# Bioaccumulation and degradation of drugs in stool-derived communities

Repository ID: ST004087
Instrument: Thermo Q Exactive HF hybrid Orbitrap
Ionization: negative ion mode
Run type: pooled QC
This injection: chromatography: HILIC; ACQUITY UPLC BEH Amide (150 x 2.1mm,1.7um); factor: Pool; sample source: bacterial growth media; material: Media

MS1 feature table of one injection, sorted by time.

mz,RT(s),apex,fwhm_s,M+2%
229.033,59,7.6e5,3,-
256.077,59,3.3e5,4,-
263.125,59,2.8e5,7,-
255.026,59,2.7e5,7,-
138.019,59,2.1e5,6,-
98.024,59,9.8e5,3,-
88.788,59,4.5e5,5,-
290.034,59,3.8e5,6,-
395.149,59,1.7e5,2,-
302.563,59,1.7e5,3,-
116.664,60,8.8e5,5,-
257.947,60,5.0e5,7,-
176.997,60,3.8e5,19,-
341.088,60,3.6e5,8,-
259.962,60,2.9e5,3,-
206.915,60,2.8e5,6,-
265.093,60,2.6e5,3,-
390.049,60,2.5e5,3,-
381.129,60,2.5e5,4,-
74.032,60,5.2e5,5,-
235.046,60,4.3e5,5,-
390.180,60,4.2e5,7,-
165.022,60,4.0e5,8,-
209.004,60,3.3e5,10,-
260.023,60,2.2e5,4,-
295.111,60,2.1e5,3,-
323.014,60,2.0e5,8,-
216.944,61,1.3e6,7,-
354.204,61,1.2e6,11,-
472.230,61,5.7e5,5,-
392.204,61,4.0e5,4,-
182.118,61,3.1e5,9,-
165.019,61,2.5e5,5,-
244.119,61,2.3e5,4,-
220.065,61,5.3e5,7,-
273.002,61,3.6e5,5,-
313.102,61,3.1e5,3,-
226.995,61,2.5e5,10,-
231.012,61,6.6e5,7,-
347.194,61,6.3e5,4,-
271.963,61,5.7e5,5,-
135.026,61,4.4e5,9,-
209.069,61,4.0e5,4,-
128.996,61,3.4e5,7,-
61.987,62,8.2e5,4,-
287.957,62,4.9e5,4,-
350.139,62,2.8e5,3,-
122.975,62,2.4e5,6,-
502.288,62,2.1e5,3,-
287.032,62,1.9e5,7,-
274.120,62,4.4e5,5,-
269.034,62,4.4e5,9,-
345.094,62,4.4e5,5,-
345.039,62,3.5e5,4,-
287.086,62,3.4e5,6,-
355.207,62,2.7e5,2,-
179.997,62,2.0e5,7,-
276.107,63,5.5e5,4,-
263.044,63,3.1e5,4,-
449.204,63,2.7e5,2,-
96.959,63,2.4e5,2,-
231.068,63,1.5e5,3,-
192.066,63,1.4e5,7,-
236.089,63,4.3e5,5,-
239.015,63,1.8e5,6,-
355.020,63,1.7e5,6,-
333.018,63,1.3e5,5,-
273.073,63,4.2e5,4,-
426.244,63,2.3e5,6,-
301.012,63,1.6e5,7,-
128.931,64,1.1e6,6,-
397.034,64,3.2e5,4,-
227.067,64,2.7e5,5,-
185.006,64,2.3e5,8,-
211.008,64,2.1e5,5,-
232.932,64,1.8e5,7,-
117.928,64,1.2e5,26,-
152.035,64,4.6e5,5,-
501.200,64,3.9e5,3,-
80.964,64,1.8e5,5,-
189.076,64,1.5e5,8,-
205.029,64,1.4e5,7,-
117.043,65,1.1e6,5,-
226.072,65,1.1e6,6,-
343.151,65,9.0e5,8,-
399.189,65,7.7e5,3,-
365.097,65,3.4e5,4,-
127.924,65,1.6e5,3,-
325.141,65,1.4e5,12,-
212.104,65,7.5e5,6,-
470.172,65,4.0e5,4,-
320.099,65,2.0e5,5,-
453.163,65,1.6e5,2,-
212.038,65,1.3e5,3,-
244.076,66,1.4e6,6,-
215.103,66,5.0e5,7,-
226.085,66,4.9e5,5,-
473.166,66,2.4e5,3,-
315.120,66,2.2e5,5,-
137.035,66,1.9e5,8,-
261.065,66,1.9e5,4,-
153.066,66,1.8e5,4,-
423.115,66,1.3e5,3,-
325.013,66,4.5e5,5,-
293.076,66,3.5e5,5,-
165.066,66,3.2e5,4,-
193.995,66,2.1e5,5,-
263.104,66,1.6e5,3,-
125.035,66,1.5e5,4,-
117.055,66,1.5e5,8,-
181.098,66,5.5e5,4,-
440.132,66,4.2e5,5,-
507.153,66,1.8e5,3,-
240.017,66,1.6e5,4,-
148.062,67,7.8e5,6,-
519.159,67,4.9e5,3,-
161.026,67,1.5e5,8,-
369.037,67,1.4e5,7,-
243.044,67,1.4e5,5,-
428.167,67,1.3e5,5,-
161.081,67,1.3e5,7,-
438.200,67,1.2e5,4,-
504.160,67,1.2e5,3,-
272.162,67,1.4e5,7,-
202.108,68,6.8e5,6,-
61.987,68,6.2e5,3,-
238.049,68,1.8e5,7,-
295.052,68,1.7e5,5,-
472.188,68,1.6e5,3,-
265.068,68,1.2e5,5,-
103.003,68,1.3e6,2,-
487.187,68,1.0e6,4,-
147.029,68,9.6e5,8,-
168.066,68,9.1e5,8,-
101.024,68,6.4e5,7,-
475.181,68,1.7e5,3,-
477.197,68,1.7e5,4,-
111.008,68,1.4e5,4,-
167.082,68,1.4e5,4,-
126.055,68,1.3e5,16,-
455.215,68,1.0e6,4,-
115.920,68,1.0e6,21,-
342.149,68,2.2e5,7,-
317.135,68,1.7e5,5,-
138.055,68,1.2e5,9,-
228.100,69,2.0e5,6,-
430.183,69,1.2e5,4,-
174.077,69,1.0e6,4,-
230.067,69,3.5e5,8,-
327.029,69,2.7e5,5,-
263.080,69,2.4e5,5,-
316.065,69,2.2e5,6,-
196.072,69,2.0e5,6,-
290.034,70,2.8e5,5,-
186.077,70,2.0e5,11,-
283.130,70,1.8e5,9,-
248.078,70,1.6e5,8,-
182.093,70,3.1e5,7,-
201.051,70,1.9e5,5,-
169.061,70,1.6e5,5,-
89.028,71,1.6e5,4,-
210.088,71,1.3e5,5,-
179.038,71,2.2e5,13,-
502.231,71,1.6e5,8,-
296.125,71,1.5e5,6,-
376.165,71,4.0e5,14,-
211.072,72,1.0e6,5,-
89.039,72,4.9e5,3,-
273.146,72,1.7e5,7,-
258.092,72,3.3e5,6,-
80.916,72,2.6e5,3,-
326.111,72,1.8e5,5,-
213.124,73,6.0e5,14,-
175.061,73,5.5e5,9,-
171.946,73,4.0e5,18,-
203.997,73,3.5e5,9,-
403.184,73,2.0e5,16,-
164.035,73,1.5e5,11,-
229.083,73,1.3e5,13,-
226.119,73,3.9e5,8,-
310.097,73,2.7e5,7,-
335.092,73,2.2e5,9,-
364.152,73,1.8e5,6,-
116.996,73,1.8e5,7,-
362.111,73,1.6e5,8,-
389.147,73,1.5e5,7,-
112.964,73,1.5e5,7,-
204.041,74,9.2e5,5,-
113.024,74,2.9e5,11,-
206.012,74,1.6e5,10,-
378.161,74,1.6e5,8,-
239.077,74,1.5e5,5,-
444.181,74,1.4e5,17,-
160.051,74,1.3e5,6,-
78.918,74,1.2e6,2,-
345.121,74,5.3e5,8,-
149.045,74,4.2e5,5,-
131.034,75,2.3e5,6,-
317.948,75,1.2e5,5,-
354.046,75,2.0e5,5,-
356.044,75,1.9e5,5,-
299.115,76,1.2e6,8,-
320.125,76,5.7e5,7,-
195.051,76,2.4e5,5,-
309.045,76,2.3e5,6,-
227.044,76,1.6e5,7,-
257.114,77,5.3e5,11,-
113.007,77,2.4e5,16,-
527.227,77,1.9e5,7,-
333.083,77,1.9e5,7,-
435.188,77,3.5e5,4,-
226.986,77,3.2e5,4,-
140.985,77,2.0e5,30,-
454.181,77,1.7e5,14,-
259.055,77,1.6e5,5,-
224.763,77,1.3e5,8,-
270.073,77,1.3e5,7,-
379.041,77,5.6e5,6,-
229.119,77,5.3e5,10,-
381.039,77,4.9e5,5,-
455.215,77,3.9e5,7,-
224.988,77,3.1e5,4,-
309.028,77,2.5e5,8,-
373.173,77,2.3e5,3,-
276.120,77,2.1e5,3,-
222.765,77,1.8e5,10,-
372.160,77,1.2e5,10,-
287.004,78,6.7e5,6,107
177.040,78,3.5e5,15,-
307.030,78,2.7e5,7,-
338.136,78,1.7e5,5,-
568.299,78,1.4e5,6,-
358.162,78,2.5e5,4,-
321.070,78,1.8e5,7,-
311.044,79,2.0e5,7,-
339.120,79,1.4e5,8,-
61.987,79,5.8e5,3,-
329.657,79,2.1e5,7,-
259.094,79,1.4e5,8,-
182.045,79,4.8e5,8,-
250.739,79,3.7e5,8,-
252.737,79,2.7e5,8,-
198.038,79,1.8e5,7,-
292.691,79,1.4e5,8,-
275.981,79,1.4e5,7,-
287.014,79,1.4e5,8,-
241.758,79,1.2e5,10,-
331.655,80,2.4e5,5,-
101.933,80,1.7e5,23,-
204.791,80,1.3e5,11,-
261.109,80,1.2e5,4,-
380.146,80,4.5e5,5,-
287.705,80,2.3e5,7,-
285.708,80,1.9e5,8,-
335.110,80,1.8e5,5,-
248.741,80,1.8e5,8,-
420.114,81,1.4e6,10,97
204.051,81,4.8e5,8,-
329.014,81,4.8e5,6,90
296.686,81,4.2e5,7,-
394.098,81,3.9e5,8,102
375.605,81,2.9e5,4,-
197.093,81,2.6e5,13,-
206.789,81,2.0e5,11,-
298.684,81,1.5e5,7,-
345.719,81,1.5e5,8,-
301.769,81,1.4e5,10,-
347.717,81,1.3e5,7,-
173.926,81,1.3e5,22,-
219.077,81,7.8e5,7,-
285.976,81,5.6e5,5,-
314.172,81,5.5e5,17,-
294.689,81,4.7e5,7,-
250.057,81,4.4e5,8,-
341.191,81,3.6e5,15,-
104.034,81,2.8e5,72,-
297.028,81,2.1e5,6,-
373.607,81,2.1e5,5,-
377.603,81,1.9e5,4,-
182.824,81,1.7e5,8,-
507.165,81,1.6e5,6,-
230.969,81,1.4e5,4,-
196.061,81,1.3e5,8,-
321.018,81,1.3e5,27,-
108.045,81,1.3e5,10,-
257.024,81,1.2e5,7,-
171.041,82,6.5e5,4,-
283.978,82,5.5e5,6,-
130.078,82,2.7e5,6,-
289.012,82,2.0e5,8,-
228.971,82,1.2e5,9,-
199.108,82,3.0e5,12,-
281.998,82,1.4e5,6,-
239.004,82,4.2e5,4,-
356.146,82,2.5e5,4,-
259.102,82,2.5e5,9,-
251.023,82,1.9e5,9,-
116.920,82,1.8e5,28,-
505.167,82,1.5e5,8,-
290.136,82,1.2e5,5,-
215.067,82,1.2e5,15,-
183.113,83,4.2e5,13,-
241.002,83,4.2e5,3,-
477.199,83,3.8e5,8,-
202.018,83,2.9e5,7,-
307.012,83,2.1e5,3,-
273.109,83,1.8e5,18,-
338.109,83,1.8e5,6,-
227.038,83,1.5e5,2,-
337.004,83,1.2e5,3,-
144.923,83,9.0e5,32,-
61.987,83,6.7e5,2,-
453.200,83,6.6e5,5,-
475.183,83,5.2e5,4,-
227.093,83,2.7e5,5,-
285.065,83,2.6e5,9,-
305.014,83,1.8e5,3,-
387.189,84,3.3e5,4,-
293.076,84,2.7e5,5,-
489.200,84,2.5e5,5,-
432.163,84,2.4e5,7,-
227.167,84,2.2e5,4,-
511.183,84,2.1e5,4,-
406.162,84,2.0e5,5,-
421.173,84,1.5e5,4,-
409.173,84,1.3e5,5,-
451.184,84,9.8e5,4,-
243.099,84,9.7e5,9,-
116.928,84,8.4e5,20,-
385.173,84,4.4e5,4,-
114.019,84,3.6e5,8,-
466.147,84,1.4e5,3,-
383.145,84,1.3e5,7,-
427.184,84,1.2e5,5,-
100.933,85,1.3e6,12,-
425.241,85,8.7e5,9,-
487.184,85,3.1e5,4,-
293.136,85,3.0e5,6,-
240.028,85,2.6e5,8,-
430.147,85,2.4e5,4,-
273.071,85,2.4e5,7,-
226.085,85,2.1e5,5,-
71.013,85,1.7e5,21,-
361.126,85,1.3e5,8,-
361.162,85,1.3e5,8,-
115.920,85,1.4e6,23,-
87.008,85,9.2e5,3,-
133.022,85,7.4e5,3,-
167.001,85,3.1e5,8,-
181.098,85,2.5e5,6,-
325.013,85,2.4e5,6,-
454.203,85,1.7e5,4,-
358.199,85,1.5e5,9,-
190.050,85,1.2e5,8,-
382.162,85,5.1e5,5,-
133.044,85,3.3e5,5,-
436.184,85,2.8e5,5,-
165.066,85,2.4e5,5,-
316.151,85,2.2e5,5,-
262.039,85,2.1e5,7,-
157.061,85,1.8e5,9,-
274.130,85,1.4e5,8,-
438.200,86,1.2e5,6,-
303.083,86,2.0e5,6,-
359.146,86,1.7e5,6,-
412.229,86,1.3e5,10,-
248.078,86,1.3e5,9,-
314.115,87,1.1e6,5,-
201.088,87,5.2e5,7,-
270.099,87,2.6e5,5,-
96.008,87,1.9e5,9,-
194.988,87,1.8e5,45,-
384.178,87,1.7e5,6,-
126.066,87,1.4e5,7,-
222.974,87,4.1e5,11,-
313.141,87,2.8e5,5,-
388.188,87,2.3e5,9,-
257.078,87,2.2e5,6,-
202.072,87,2.1e5,10,-
225.029,87,1.8e5,2,-
267.109,87,1.8e5,10,-
391.136,87,1.3e5,5,-
270.060,87,1.2e5,4,-
411.225,87,6.8e5,9,-
367.162,87,3.2e5,5,-
332.021,87,2.3e5,7,-
246.065,87,2.2e5,5,-
260.114,87,1.7e5,8,-
182.057,87,1.6e5,6,-
287.994,87,1.5e5,11,-
125.046,88,8.6e5,6,-
159.046,88,4.7e5,12,-
235.926,88,3.8e5,36,-
247.044,88,2.1e5,12,-
199.061,88,1.9e5,12,-
213.088,88,1.6e5,12,-
298.104,88,1.4e5,5,-
263.071,88,1.1e6,14,-
182.996,88,5.1e5,9,-
135.054,88,3.1e5,14,-
